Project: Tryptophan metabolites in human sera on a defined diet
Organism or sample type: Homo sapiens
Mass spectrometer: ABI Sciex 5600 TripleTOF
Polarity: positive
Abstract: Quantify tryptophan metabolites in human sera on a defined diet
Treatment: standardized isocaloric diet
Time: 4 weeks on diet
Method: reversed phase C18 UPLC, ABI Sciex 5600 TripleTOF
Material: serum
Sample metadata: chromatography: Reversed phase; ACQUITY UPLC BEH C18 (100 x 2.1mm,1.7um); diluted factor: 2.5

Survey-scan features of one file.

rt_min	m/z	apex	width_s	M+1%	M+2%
17.67	437.403	2.2e2	16	-	-
17.67	61.043	1.9e2	16	-	-
17.67	367.345	1.8e2	11	-	-
17.67	84.966	1.4e2	14	-	-
17.67	279.127	1.3e2	11	-	-
17.67	257.206	1.2e2	11	-	-
17.67	229.169	1.0e2	11	-	-
17.71	342.322	8.2e2	14	-	-
17.71	469.374	7.7e2	14	-	-
17.71	385.359	2.9e2	32	-	-
17.71	241.280	1.8e2	16	-	-
17.71	295.189	1.4e2	16	-	-
17.71	361.354	1.4e2	16	-	-
17.71	373.319	1.2e2	11	-	-
17.71	358.334	1.1e2	11	-	-
17.71	337.245	1.1e2	11	-	-
17.75	411.363	3.6e2	11	-	-
17.75	365.313	2.6e2	16	-	-
17.75	161.136	2.2e2	14	-	-
17.79	301.290	4.4e2	18	-	-
17.79	280.299	2.3e2	25	-	-
17.79	191.200	2.2e2	25	-	-
17.79	403.369	1.7e2	39	-	-
17.83	226.242	4.4e2	18	-	-
17.83	198.207	3.9e2	16	-	-
17.86	366.277	6.0e2	16	-	-
17.86	270.311	5.4e2	14	-	-
17.86	379.365	3.9e2	23	-	-
17.86	338.239	3.5e2	14	-	-
17.86	350.298	2.7e2	23	-	-
17.86	466.416	1.8e2	16	-	-
17.90	170.172	3.6e2	12	-	-
17.90	90.515	1.7e2	39	-	-
17.98	481.372	8.1e2	16	-	-
17.98	235.196	7.6e2	9	-	-
17.98	277.248	4.5e2	11	-	-
17.98	165.181	3.0e2	11	-	-
17.98	151.164	2.4e2	18	-	-
17.98	229.241	2.0e2	21	-	-
17.98	293.208	1.8e2	25	-	-
17.98	291.265	1.4e2	14	-	-
18.02	349.256	1.0e3	14	-	-
18.02	221.178	6.6e2	11	-	-
18.02	383.343	2.8e2	39	-	-
18.02	465.415	2.6e2	18	-	-
18.02	449.380	1.4e2	23	-	-
18.06	371.214	8.1e2	7	-	-
18.06	457.408	6.9e2	25	-	-
18.06	435.405	3.0e2	21	-	-
18.06	359.339	2.3e2	55	-	-
18.06	351.343	1.7e2	46	-	-
18.09	475.401	4.9e2	14	32	-
18.09	397.432	3.9e2	14	-	-
18.09	341.136	2.3e2	87	-	-
18.09	475.437	2.3e2	18	-	-
18.09	391.406	1.9e2	34	-	-
18.09	389.355	1.7e2	23	-	-
18.09	271.295	1.1e2	14	-	-
18.09	468.441	1.1e2	28	-	-
18.09	150.042	7.3e1	11	-	-
18.13	445.388	5.8e2	23	40	-
18.13	223.195	3.3e2	23	-	-
18.13	473.420	2.9e2	16	-	-
18.13	121.076	2.5e2	9	-	-
18.13	369.353	2.2e2	16	-	-
18.13	123.110	1.8e2	25	-	-
18.13	341.345	1.7e2	11	-	-
18.13	467.371	1.7e2	16	-	-
18.13	351.295	1.7e2	25	-	-
18.13	158.978	1.5e2	25	-	-
18.13	143.973	1.4e2	44	-	-
18.13	99.977	1.3e2	16	-	-
18.13	327.118	1.3e2	30	-	-
18.13	427.368	1.2e2	28	-	-
18.13	377.353	1.2e2	37	-	-
18.13	115.104	9.7e1	25	-	-
18.13	301.114	8.2e1	12	-	-
18.13	103.965	7.3e1	16	-	-
18.17	305.194	6.7e2	71	16	-
18.17	250.207	6.4e2	74	-	-
18.17	427.299	5.6e2	12	31	-
18.17	329.311	4.3e2	21	34	-
18.17	301.179	3.0e2	39	-	-
18.17	236.195	2.6e2	69	-	-
18.17	280.296	2.4e2	21	-	-
18.17	255.226	2.2e2	64	-	-
18.17	437.412	1.9e2	25	-	-
18.17	416.329	1.8e2	14	-	-
18.17	344.332	1.7e2	16	-	-
18.17	452.452	1.7e2	18	-	-
18.17	279.126	1.7e2	25	-	-
18.17	251.156	1.5e2	69	-	-
18.17	171.119	1.4e2	14	-	-
18.17	293.172	1.3e2	23	-	-
18.17	297.279	1.3e2	16	-	-
18.17	365.316	1.3e2	12	-	-
18.17	327.241	1.2e2	21	-	-
18.17	84.966	1.1e2	18	-	-
18.17	136.075	1.1e2	30	-	-
18.17	169.104	1.1e2	14	-	-
18.17	358.198	1.0e2	18	-	-
18.17	293.245	9.9e1	14	-	-
18.17	349.334	9.5e1	14	-	-
18.21	308.332	9.8e2	11	-	-
18.21	67.033	8.6e2	71	-	-
18.21	367.383	4.0e2	9	-	-
18.21	453.414	2.2e2	25	-	-
18.21	242.312	1.4e2	67	-	-
18.21	251.230	1.3e2	34	-	-
18.21	164.161	1.2e2	16	-	-
18.21	115.974	1.1e2	14	-	-
18.21	417.354	1.1e2	12	-	-
18.21	355.340	8.0e1	21	-	-
18.25	332.156	1.4e2	21	-	-
18.25	187.080	1.3e2	21	-	-
18.25	100.966	1.1e2	11	-	-
18.29	415.373	1.9e2	18	-	-
18.29	382.423	1.3e2	16	-	-
18.29	381.322	1.2e2	16	-	-
18.32	277.175	8.6e1	14	-	-
18.32	310.274	8.0e1	28	-	-
18.36	350.292	2.5e2	14	-	-
18.36	271.148	1.4e2	62	-	-
18.36	329.199	1.3e2	18	-	-
18.36	311.219	1.2e2	60	-	-
18.36	235.158	1.0e2	28	-	-
18.36	237.139	9.1e1	25	-	-
18.40	338.383	1.0e3	30	29	-
18.40	335.167	9.5e2	41	26	-
18.40	461.385	4.6e2	11	-	-
18.40	381.420	4.1e2	25	-	-
18.40	499.443	3.7e2	11	-	-
18.40	431.405	3.1e2	80	-	-
18.40	443.392	1.8e2	23	-	-
18.40	404.370	1.7e2	11	-	-
18.40	325.312	1.5e2	46	-	-
18.40	381.331	1.3e2	32	-	-
18.40	419.306	1.1e2	16	-	-
18.40	351.180	1.0e2	14	-	-
18.40	377.140	1.0e2	25	-	-
18.40	298.310	9.7e1	14	-	-
18.44	339.332	1.0e3	7	-	-
18.44	165.145	1.0e3	9	-	-
18.44	379.329	8.7e2	9	-	-
18.44	167.160	8.0e2	9	-	-
18.44	189.184	7.6e2	12	-	-
18.44	357.192	7.5e2	16	29	-
18.44	175.167	7.4e2	12	-	-
18.44	181.177	7.2e2	12	-	-
18.44	143.121	6.5e2	9	-	-
18.44	239.228	6.5e2	14	-	-
18.44	163.165	6.2e2	12	-	-
18.44	161.149	6.1e2	9	-	-
18.44	149.147	6.0e2	12	-	-
18.44	179.198	5.9e2	12	-	-
18.44	279.265	5.2e2	23	22	-
18.44	377.389	5.2e2	14	-	-
18.44	221.215	5.1e2	12	-	-
18.44	155.122	5.1e2	9	-	-
18.44	261.179	5.0e2	16	26	-
18.44	147.131	4.8e2	9	-	-
18.44	151.127	4.6e2	12	-	-
18.44	167.197	4.4e2	9	-	-
18.44	153.143	4.3e2	12	-	-
18.44	449.418	4.3e2	28	-	-
18.44	481.413	4.1e2	9	-	-
18.44	83.092	4.1e2	9	-	-
18.44	197.211	4.1e2	14	-	-
18.44	421.384	3.8e2	32	-	-
18.44	135.129	3.8e2	12	-	-
18.44	109.111	3.6e2	12	-	-
18.44	129.103	3.4e2	12	-	-
18.44	95.093	3.4e2	11	-	-
18.44	461.244	3.3e2	11	-	-
18.44	203.202	3.3e2	12	-	-
18.44	371.360	3.1e2	23	-	-
18.44	123.128	3.0e2	12	-	-
18.44	151.163	3.0e2	9	-	-
18.44	121.112	2.9e2	12	-	-
18.44	299.296	2.8e2	23	-	-
18.44	113.142	2.7e2	34	-	-
18.44	463.400	2.7e2	18	-	-
18.44	133.114	2.6e2	12	-	-
18.44	125.107	2.1e2	9	-	-
18.44	387.230	2.1e2	18	-	-
18.44	435.364	2.1e2	9	-	-
18.44	81.076	2.1e2	12	-	-
18.44	219.235	2.0e2	9	-	-
18.44	341.348	2.0e2	55	-	-
18.44	416.364	1.9e2	14	-	-
18.44	380.213	1.8e2	12	-	-
18.44	297.276	1.8e2	12	-	-
18.44	342.204	1.7e2	12	-	-
18.44	323.187	1.7e2	41	-	-
18.44	457.351	1.7e2	30	-	-
18.44	177.183	1.7e2	18	-	-
18.44	119.096	1.6e2	12	-	-
18.44	321.278	1.6e2	32	-	-
18.44	365.243	1.6e2	18	-	-
18.44	335.332	1.6e2	16	-	-
18.44	435.398	1.6e2	16	-	-
18.44	407.368	1.5e2	9	-	-
18.44	195.195	1.5e2	18	-	-
18.44	335.262	1.3e2	14	-	-
18.44	217.219	1.3e2	16	-	-
18.44	443.363	1.3e2	21	-	-
18.44	301.111	1.3e2	60	-	-
18.44	227.225	1.2e2	14	-	-
18.44	317.250	1.1e2	16	-	-
18.44	266.203	9.4e1	30	-	-
18.44	468.378	9.3e1	21	-	-
18.44	363.406	9.0e1	23	-	-
18.44	293.206	7.6e1	23	-	-
18.48	393.250	1.0e3	21	-	-
18.48	417.426	5.0e2	14	38	-
18.48	262.439	4.6e2	12	-	-
18.48	165.181	4.3e2	12	-	-
18.48	334.202	3.7e2	12	-	-
18.48	385.361	3.0e2	18	-	-
18.48	451.430	2.6e2	46	-	-
18.48	401.356	2.4e2	23	-	-
18.48	139.125	2.3e2	12	-	-
18.48	475.442	2.2e2	23	-	-
18.48	137.109	2.2e2	9	-	-
18.48	485.384	2.2e2	21	-	-
18.48	437.258	2.0e2	14	-	-
18.48	91.061	2.0e2	14	-	-
18.48	383.217	1.8e2	14	-	-
18.48	365.184	1.7e2	44	-	-
18.48	451.358	1.4e2	14	-	-
18.48	251.210	1.4e2	18	-	-
18.48	488.416	1.3e2	18	-	-
18.48	269.279	1.3e2	18	-	-
18.48	310.348	1.1e2	41	-	-
18.48	372.150	1.1e2	25	-	-
18.48	111.091	1.0e2	12	-	-
18.48	326.419	9.6e1	48	-	-
18.48	461.416	8.9e1	14	-	-
18.52	315.214	2.4e2	62	-	-
18.52	386.359	1.5e2	21	-	-
18.52	351.223	1.3e2	53	-	-
18.52	291.191	1.1e2	28	-	-
18.52	423.368	1.0e2	23	-	-
18.59	249.214	1.5e2	46	-	-
18.59	309.170	1.5e2	51	-	-
18.59	365.180	1.4e2	23	-	-
18.59	253.245	1.1e2	25	-	-
18.59	422.390	1.1e2	23	-	-
18.59	247.198	1.0e2	14	-	-
18.63	313.291	4.4e2	7	-	-
18.63	366.187	8.4e1	16	-	-
18.67	489.416	1.0e3	9	26	-
18.67	491.433	7.1e2	9	28	-
18.67	467.430	6.2e2	9	48	-
18.67	261.173	6.1e2	14	-	-
18.67	443.383	4.3e2	48	-	-
18.67	495.466	4.3e2	16	-	-
18.67	493.448	3.8e2	32	-	-
18.67	487.417	3.7e2	11	-	-
18.67	349.227	3.4e2	67	-	-
18.67	457.406	3.4e2	9	-	-
18.67	373.321	3.0e2	28	-	-
18.67	473.418	2.8e2	11	-	-
18.67	471.405	2.7e2	41	-	-
18.67	367.344	2.7e2	57	-	-
18.67	356.339	2.5e2	30	-	-
18.67	300.182	2.3e2	103	-	-
18.67	435.433	2.2e2	14	-	-
18.67	280.196	1.7e2	53	-	-
18.67	164.161	1.6e2	34	-	-
18.67	284.326	1.5e2	39	-	-
18.67	268.136	1.5e2	51	-	-
18.67	257.167	1.4e2	37	-	-
18.67	350.301	1.3e2	11	-	-
18.67	153.142	1.1e2	23	-	-
18.67	181.142	1.1e2	46	-	-
18.67	347.334	1.1e2	25	-	-
18.67	277.174	9.9e1	39	-	-
18.67	330.314	9.7e1	23	-	-
18.67	178.178	9.0e1	32	-	-
18.67	221.140	7.8e1	48	-	-
18.71	433.421	2.6e2	25	-	-
18.71	215.149	1.5e2	80	-	-
18.71	367.217	1.2e2	25	-	-
18.75	367.221	8.6e1	28	-	-
18.78	436.398	4.6e2	30	-	-
18.78	359.340	2.4e2	23	-	-
18.78	384.373	2.3e2	60	-	-
18.78	405.423	1.3e2	55	-	-
18.78	115.104	1.3e2	30	-	-
18.78	405.326	1.2e2	23	-	-
18.78	305.173	1.2e2	18	-	-
18.78	226.976	9.4e1	16	-	-
18.78	302.179	9.0e1	44	-	-
18.78	253.172	7.7e1	34	-	-
18.82	217.129	6.4e2	55	-	-
18.82	429.295	4.0e2	39	-	-
18.82	385.356	3.8e2	37	-	-
18.82	441.415	3.7e2	9	-	-
18.82	136.125	2.9e2	37	-	-
18.82	325.249	2.9e2	14	-	-
18.82	167.088	2.7e2	28	-	-
18.82	241.207	2.7e2	12	-	-
18.82	311.185	2.6e2	11	-	-
18.82	475.438	2.5e2	16	-	-
18.82	393.258	2.5e2	32	-	-
18.82	341.312	2.1e2	7	-	-
18.82	317.149	2.0e2	16	-	-
18.82	185.134	1.7e2	44	-	-
18.82	273.200	1.6e2	51	-	-
18.82	375.336	1.6e2	57	-	-
18.82	179.125	1.5e2	67	-	-
18.82	155.121	1.1e2	7	-	-
18.82	91.512	7.9e1	9	-	-
18.82	235.158	7.9e1	14	-	-
18.86	55.045	4.3e2	14	-	-
18.86	69.049	2.7e2	30	-	-
18.86	385.229	1.8e2	69	-	-
18.86	295.188	1.6e2	74	-	-
18.86	309.242	1.6e2	46	-	-
18.86	229.168	1.3e2	44	-	-
18.86	188.075	1.2e2	87	-	-
18.86	94.073	1.2e2	46	-	-
18.86	197.102	1.1e2	21	-	-
18.86	129.065	1.0e2	62	-	-
18.86	279.302	1.0e2	23	-	-
18.86	264.295	9.9e1	9	-	-
18.86	319.232	9.5e1	16	-	-
18.86	171.159	9.1e1	37	-	-
18.86	299.292	8.8e1	23	-	-
18.86	257.203	8.1e1	34	-	-
18.86	163.128	7.9e1	21	-	-
18.90	124.098	8.0e2	25	-	-
18.90	108.090	6.7e2	30	-	-
18.90	195.123	4.1e2	44	-	-
18.90	367.347	3.8e2	21	-	-
18.90	150.142	3.4e2	23	-	-
18.90	201.099	2.8e2	14	-	-
18.90	258.130	2.7e2	16	-	-
18.90	199.117	2.5e2	25	-	-
18.90	126.972	2.4e2	21	-	-
18.90	313.312	2.4e2	14	-	-
18.90	239.264	2.1e2	51	-	-
18.90	277.253	1.9e2	37	-	-
18.90	253.210	1.9e2	11	-	-
18.90	211.134	1.8e2	25	-	-
18.90	275.195	1.8e2	62	-	-
18.90	394.351	1.8e2	23	-	-
18.90	389.304	1.8e2	23	-	-
18.90	428.348	1.7e2	18	-	-
18.90	293.251	1.7e2	14	-	-
18.90	293.174	1.6e2	37	-	-
18.90	331.252	1.3e2	18	-	-
18.90	150.040	1.3e2	30	-	-
18.90	329.813	1.3e2	44	-	-
18.90	345.190	1.1e2	23	-	-
18.90	97.109	1.1e2	23	-	-
18.90	312.362	8.7e1	28	-	-
18.90	209.141	8.6e1	28	-	-
18.90	178.142	7.9e1	11	-	-
18.94	52.021	4.9e2	11	-	-
18.94	437.406	2.7e2	21	-	-
18.94	336.320	2.1e2	69	-	-
18.94	151.127	8.4e1	28	-	-
18.98	447.403	2.3e2	32	-	-
18.98	331.310	1.7e2	9	-	-
18.98	227.225	9.2e1	32	-	-
18.98	223.123	8.4e1	18	-	-
18.98	269.279	7.0e1	18	-	-
19.01	314.285	3.0e2	30	-	-
19.01	487.413	2.7e2	21	-	-
19.01	371.361	2.7e2	41	-	-
19.01	391.404	1.1e2	21	-	-
19.01	407.342	9.1e1	18	-	-
19.01	255.153	8.9e1	32	-	-
19.01	416.331	7.5e1	14	-	-
19.05	262.284	1.0e3	23	-	-
19.05	380.291	8.2e2	28	40	-
19.05	408.364	4.9e2	16	-	-
19.05	256.294	4.8e2	30	-	-
19.05	341.240	4.1e2	28	43	-
19.05	307.275	2.2e2	16	-	-
19.05	301.276	1.6e2	9	-	-
19.09	308.332	5.7e2	16	-	-
19.09	378.290	3.8e2	18	-	-
19.09	209.177	3.6e2	14	-	-
19.09	480.754	3.4e2	14	94	-
19.09	221.199	3.4e2	14	-	-
19.09	266.204	2.9e2	14	-	-
19.09	244.219	2.4e2	16	-	-
19.09	173.151	2.3e2	14	-	-
19.09	191.164	2.2e2	12	-	-
19.09	317.261	2.1e2	18	-	-
19.09	406.345	1.7e2	21	-	-
19.09	371.148	1.6e2	46	-	-
19.09	171.118	1.5e2	44	-	-
19.09	353.349	1.5e2	30	-	-
19.09	153.107	8.9e1	57	-	-
19.09	283.296	8.8e1	14	-	-
19.17	377.789	4.4e2	21	-	-
